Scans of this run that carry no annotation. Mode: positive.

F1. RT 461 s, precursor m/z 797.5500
[86.0966, 16] [150.9749, 4] [157.1731, 4] [177.1251, 4] [184.0734, 78] [197.7950, 4] [321.2097, 53] [339.2214, 100] [340.2256, 6] [392.0120, 5]
[395.2489, 20] [441.2537, 9] [680.4761, 4] [751.2780, 4] [775.8527, 5]

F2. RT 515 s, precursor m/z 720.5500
[55.0741, 4] [86.0966, 10] [124.9999, 4] [184.0736, 100] [282.2793, 79] [283.2847, 6] [310.3108, 19] [435.4173, 5]

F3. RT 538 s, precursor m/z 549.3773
[67.0688, 5] [67.8809, 6] [77.8749, 6] [82.0656, 7] [145.1810, 6] [179.0614, 7] [264.2684, 100] [265.2721, 38] [282.2798, 12] [446.9996, 8]
[549.3765, 13]

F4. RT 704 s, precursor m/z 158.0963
[58.0656, 4] [90.9768, 42] [102.0916, 1] [158.0967, 100]

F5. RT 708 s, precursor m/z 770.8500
[90.9767, 48] [158.9642, 52] [226.9517, 100] [294.9392, 4] [362.9270, 13] [430.9131, 4]

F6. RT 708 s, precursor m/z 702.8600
[90.9767, 48] [158.9643, 54] [184.0733, 6] [226.9518, 100] [294.9391, 4] [362.9268, 13]

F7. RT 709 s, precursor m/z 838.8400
[90.9767, 42] [158.9643, 58] [226.9518, 100] [294.9376, 3] [362.9270, 23] [430.9160, 13]

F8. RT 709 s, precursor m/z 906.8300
[90.9766, 46] [158.9644, 44] [226.9516, 100] [362.9289, 18] [430.9134, 13]

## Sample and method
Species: Mus musculus
MS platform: Q Exactive
Material: esophagus
Method: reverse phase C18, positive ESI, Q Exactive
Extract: methanol-water (1:1)
Title: ABX 3D Mouse Plates 1-16
Tags: 3DMouse
Repository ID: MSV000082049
